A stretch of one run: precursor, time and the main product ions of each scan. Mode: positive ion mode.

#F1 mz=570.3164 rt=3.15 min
strong (>30%): 74.0971 132.0552
medium (5-30%): 96.0788 134.0523 183.1621 205.1435 221.8835
weak (<5%): 107.8903 147.1857 185.1573 241.1209 243.1171 341.8497 421.0039

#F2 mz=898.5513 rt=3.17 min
strong (>30%): 74.0971 183.1623 185.1594
medium (5-30%): 147.1855 184.1654 294.2248 403.2910 405.2903
weak (<5%): 186.1603 193.9058 292.2289 401.2943

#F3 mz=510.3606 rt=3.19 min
strong (>30%): 74.0971 183.1623
medium (5-30%): 70.0657 147.1863
weak (<5%): 57.0707 303.3272

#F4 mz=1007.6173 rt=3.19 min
strong (>30%): 74.0971 183.1626 185.1595 403.2927 405.2873
medium (5-30%): 112.9154 147.1858 184.1644 294.2245 352.1953 401.2928 483.8116 517.3448 587.7776

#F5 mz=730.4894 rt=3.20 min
strong (>30%): 74.0971 183.1624
medium (5-30%): 147.1857 185.1594
weak (<5%): 292.2285 401.2934 403.2913

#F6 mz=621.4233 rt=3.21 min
strong (>30%): 74.0971 183.1624
medium (5-30%): 147.1857 185.1594

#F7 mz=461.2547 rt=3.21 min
strong (>30%): 74.0971
medium (5-30%): 57.0705 132.0551 220.1787 243.1134
weak (<5%): 134.0525

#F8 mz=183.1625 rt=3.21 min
strong (>30%): 74.0971
medium (5-30%): 57.0706 72.9377 113.9640 131.9744 159.9693
weak (<5%): 56.9430 70.0656 90.9482 127.1232 141.9588 155.1177 155.9746 177.9569

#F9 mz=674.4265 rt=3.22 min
strong (>30%): 74.0971 183.1624
medium (5-30%): 147.1857 185.1591
weak (<5%): 292.2271 303.3187

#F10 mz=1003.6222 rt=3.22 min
strong (>30%): 74.0971 183.1625 403.2914
medium (5-30%): 147.1858 185.1593 292.2274 401.2944
weak (<5%): 184.1664 221.9835 294.2245 405.2875

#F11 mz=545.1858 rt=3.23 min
strong (>30%): 394.1088
medium (5-30%): 84.1105 99.0558 161.0341 232.1010 233.1068 247.0876 264.0882 265.0972 303.3383

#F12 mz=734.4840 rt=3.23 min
strong (>30%): 74.0971 183.1624 185.1593
medium (5-30%): 147.1857
weak (<5%): 75.1004 184.1658 217.2502 294.2252

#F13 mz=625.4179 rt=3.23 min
strong (>30%): 74.0971 185.1594
medium (5-30%): 147.1856 183.1624
weak (<5%): 75.1000 184.1651

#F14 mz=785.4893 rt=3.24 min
strong (>30%): 74.0971 183.1625 185.1595
medium (5-30%): 147.1860 220.2313 292.2281 401.2928 403.2936
weak (<5%): 175.9706 184.1664 294.2254 405.2933

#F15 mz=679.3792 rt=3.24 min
strong (>30%): 74.0971 132.0552
medium (5-30%): 96.0789 134.0522 183.1626 185.1587 205.1442 241.1205 243.1180 350.1883 352.1852
weak (<5%): 147.1858 207.1409 303.3382

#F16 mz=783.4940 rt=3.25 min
strong (>30%): 74.0971 183.1625
medium (5-30%): 147.1857 185.1596 292.2274 401.2930
weak (<5%): 303.3423 403.2903

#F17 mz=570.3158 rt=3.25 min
strong (>30%): 74.0971 132.0553
medium (5-30%): 96.0788 134.0525 183.1624 205.1445 221.8866
weak (<5%): 75.0503 138.9390 147.1852 176.0471 241.1217 340.0414

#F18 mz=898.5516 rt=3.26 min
strong (>30%): 74.0971 183.1623 185.1592
medium (5-30%): 147.1859 184.1653 219.1009 294.2247 401.2947 403.2911 405.2884 407.2867
weak (<5%): 75.1003 103.9233 132.0560 138.9562 186.1628 265.7601 364.3675 765.9502 810.5676

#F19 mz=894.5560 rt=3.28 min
strong (>30%): 74.0971 183.1624 185.1594
medium (5-30%): 147.1857 292.2281 294.2251 401.2937 403.2911
weak (<5%): 184.1659 217.7725 405.2874

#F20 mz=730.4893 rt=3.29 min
strong (>30%): 74.0971 183.1623
medium (5-30%): 147.1857 185.1593
weak (<5%): 292.2280 401.2922 403.2917

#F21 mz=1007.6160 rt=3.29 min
strong (>30%): 74.0971 183.1624 185.1592 403.2911 405.2846
medium (5-30%): 75.0997 147.1856 184.1657 222.1962 222.2165 294.2253 401.2922 878.3240

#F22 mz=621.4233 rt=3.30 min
strong (>30%): 74.0970 183.1623
medium (5-30%): 147.1856 185.1593

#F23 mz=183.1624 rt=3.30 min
strong (>30%): 74.0971
medium (5-30%): 57.0706 72.9378 113.9640 131.9744 159.9691
weak (<5%): 56.9429 70.0657 90.9483 141.9588 155.1180 155.9748

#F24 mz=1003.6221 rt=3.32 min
strong (>30%): 74.0971 183.1623 403.2915
medium (5-30%): 147.1857 185.1596 219.1191 292.2286 401.2943 405.2895
weak (<5%): 294.2255

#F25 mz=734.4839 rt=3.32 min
strong (>30%): 74.0971 183.1624 185.1594
medium (5-30%): 147.1857
weak (<5%): 75.1003 184.1658 217.2561 294.2249 403.2913 405.2893

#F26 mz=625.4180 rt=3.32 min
strong (>30%): 74.0971 185.1594
medium (5-30%): 147.1855 183.1624
weak (<5%): 75.1002 186.1625

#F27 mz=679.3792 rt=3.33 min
strong (>30%): 74.0971 132.0552
medium (5-30%): 96.0787 134.0521 147.1852 183.1623 185.1591 205.1451 241.1207 350.1873 352.1841
weak (<5%): 207.1413 243.1177

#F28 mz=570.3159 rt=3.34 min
strong (>30%): 74.0971 132.0552
medium (5-30%): 96.0789 134.0522 183.1622 205.1438 241.1205
weak (<5%): 57.0546 75.1011 185.1588 223.8581 243.1163 401.8179 463.9001

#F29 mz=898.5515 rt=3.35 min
strong (>30%): 74.0971 183.1625 185.1594
medium (5-30%): 147.1859 186.1628 294.2250 403.2912 405.2883 407.2835
weak (<5%): 98.9832 123.1364 184.1654 199.0902 303.3358 329.8919 401.2952 460.3773

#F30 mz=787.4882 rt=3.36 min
strong (>30%): 74.0970 183.1625 185.1592
medium (5-30%): 147.1857 303.3203 403.2898 405.2876
weak (<5%): 132.0544 139.1110 184.1661 292.2278 294.2251 350.1875 711.7855

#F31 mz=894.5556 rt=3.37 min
strong (>30%): 74.0971 183.1624 185.1593
medium (5-30%): 147.1857 292.2274 294.2249 401.2939 403.2909
weak (<5%): 184.1664 217.7833 405.2876

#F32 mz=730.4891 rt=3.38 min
strong (>30%): 74.0971 183.1624
medium (5-30%): 147.1857 185.1593
weak (<5%): 292.2279 294.2250 401.2942

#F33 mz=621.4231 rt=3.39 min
strong (>30%): 74.0971 183.1624
medium (5-30%): 147.1857 185.1594

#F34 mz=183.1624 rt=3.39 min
strong (>30%): 74.0971
medium (5-30%): 57.0706 72.9377 113.9640 131.9744 159.9693
weak (<5%): 56.9430 90.9482 138.1277 141.9588 155.1180 155.9745

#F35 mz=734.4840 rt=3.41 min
strong (>30%): 74.0971 183.1624 185.1594
medium (5-30%): 147.1857
weak (<5%): 75.1005 184.1659 217.2564 294.2254 403.2901

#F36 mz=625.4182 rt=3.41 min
strong (>30%): 74.0971 185.1594
medium (5-30%): 147.1858 183.1624
weak (<5%): 75.1003 184.1656 303.3410

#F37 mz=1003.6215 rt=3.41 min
strong (>30%): 74.0971 183.1625 403.2915
medium (5-30%): 147.1856 185.1593 292.2295 401.2946 405.2881
weak (<5%): 184.1665 294.2251

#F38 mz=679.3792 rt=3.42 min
strong (>30%): 74.0971 132.0552
medium (5-30%): 96.0792 134.0523 147.1854 183.1624 185.1593 205.1449 241.1208 243.1165 350.1852 352.1835
weak (<5%): 207.1408

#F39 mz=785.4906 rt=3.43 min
strong (>30%): 74.0971 183.1625 185.1594
medium (5-30%): 147.1857 292.2287 294.2252 401.2950 403.2907
weak (<5%): 222.1738 748.3697

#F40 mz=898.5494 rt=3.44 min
strong (>30%): 74.0971 183.1625 185.1595
medium (5-30%): 147.1860 184.1652 186.1622 294.2241 403.2910 405.2883
weak (<5%): 75.1002 172.1029 236.9877 292.2275 303.3355 401.2896

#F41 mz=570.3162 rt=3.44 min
strong (>30%): 74.0971 132.0552
medium (5-30%): 96.0789 134.0520 183.1627 205.1442 217.9737
weak (<5%): 70.0656 91.1002 118.1554 118.9919 119.9584 134.0304 185.1603 241.1202 243.1170 301.2968 303.3445 319.9537 356.0973

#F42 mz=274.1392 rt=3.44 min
strong (>30%): 274.1391
medium (5-30%): 105.0703
weak (<5%): 62.9825 144.0446 215.0553 266.0150

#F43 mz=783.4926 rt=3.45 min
strong (>30%): 74.0971 183.1625
medium (5-30%): 147.1862 185.1592 292.2281 401.2941 403.2919
weak (<5%): 294.2253 594.9276

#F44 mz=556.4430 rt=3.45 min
strong (>30%): 74.0971
medium (5-30%): 57.0706 59.0499 117.0915
weak (<5%): 70.0656 175.1325 300.1505 415.8667 441.6535

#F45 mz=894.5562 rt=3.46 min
strong (>30%): 74.0971 183.1624 185.1594
medium (5-30%): 147.1858 292.2281 294.2248 401.2939 403.2911 405.2893
weak (<5%): 184.1664

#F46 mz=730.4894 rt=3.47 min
strong (>30%): 74.0971 183.1624
medium (5-30%): 147.1857 185.1593
weak (<5%): 292.2282 294.2255 401.2932 403.2914

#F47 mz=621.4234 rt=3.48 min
strong (>30%): 74.0971 183.1624
medium (5-30%): 147.1857 185.1594

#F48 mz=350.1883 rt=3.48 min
strong (>30%): 74.0971 132.0551
medium (5-30%): 96.0788 108.9064 126.9177 130.0652 232.1119 259.1230 303.3326 305.1282 306.1958

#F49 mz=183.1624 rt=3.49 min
strong (>30%): 74.0971
medium (5-30%): 57.0706 72.9378 113.9640 131.9744 159.9691
weak (<5%): 56.9430 90.9482 141.9589 155.1181 155.9749

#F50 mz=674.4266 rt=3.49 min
strong (>30%): 74.0971 183.1624
medium (5-30%): 147.1855 185.1593
weak (<5%): 292.2278

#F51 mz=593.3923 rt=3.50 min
strong (>30%): 74.0970 593.3884
medium (5-30%): 91.0577 155.8938 183.1625 185.1594

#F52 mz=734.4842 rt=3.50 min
strong (>30%): 74.0971 183.1624 185.1593
medium (5-30%): 147.1858
weak (<5%): 75.1003 184.1664 217.2530 294.2246

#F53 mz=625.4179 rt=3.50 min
strong (>30%): 74.0971 185.1594
medium (5-30%): 147.1856 183.1624
weak (<5%): 75.1004

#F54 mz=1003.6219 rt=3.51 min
strong (>30%): 74.0971 183.1624 403.2907
medium (5-30%): 147.1857 185.1595 292.2288 401.2934 405.2867
weak (<5%): 184.1663 294.2248

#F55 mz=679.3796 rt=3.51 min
strong (>30%): 74.0971 132.0552
medium (5-30%): 96.0788 134.0523 183.1624 185.1595 205.1443 241.1205 243.1179 350.1868 352.1833
weak (<5%): 147.1858 184.1651 207.1420 224.8500

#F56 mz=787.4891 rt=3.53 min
strong (>30%): 74.0971 183.1622 185.1593
medium (5-30%): 75.1003 147.1858 221.8834 294.2253 403.2904 405.2892
weak (<5%): 132.0547 184.1648 223.2679 347.4078 387.3141 454.7415 593.9642

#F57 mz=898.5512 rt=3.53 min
strong (>30%): 74.0971 183.1624 185.1595
medium (5-30%): 147.1854 184.1652 294.2235 303.3329 401.2937 403.2921 405.2895
weak (<5%): 75.0997 148.8533 186.1628 346.0007 652.6547 809.0002

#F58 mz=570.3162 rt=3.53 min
strong (>30%): 74.0971 132.0552
medium (5-30%): 96.0787 134.0524 183.1620 205.1438 303.3267
weak (<5%): 112.1474 117.9982 185.1598 241.1201 383.7060 414.3876

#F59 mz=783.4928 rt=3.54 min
strong (>30%): 74.0971 183.1624
medium (5-30%): 147.1857 185.1594 292.2285 401.2939 403.2892

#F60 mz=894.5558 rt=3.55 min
strong (>30%): 74.0971 183.1624 185.1594
medium (5-30%): 147.1856 292.2278 294.2250 401.2939 403.2910
weak (<5%): 184.1656 405.2885

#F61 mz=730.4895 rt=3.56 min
strong (>30%): 74.0971 183.1624
medium (5-30%): 147.1857 185.1593
weak (<5%): 292.2281 401.2941 403.2916

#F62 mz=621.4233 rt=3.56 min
strong (>30%): 74.0971 183.1624
medium (5-30%): 147.1858 185.1594

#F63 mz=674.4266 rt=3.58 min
strong (>30%): 74.0971 183.1625
medium (5-30%): 147.1858 185.1594
weak (<5%): 57.0706 303.3196

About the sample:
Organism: Bacillus subtilis
Treatment: sulfamethoxazole
Study: ChemProp2-Xenobiotic Metabolism
Tags: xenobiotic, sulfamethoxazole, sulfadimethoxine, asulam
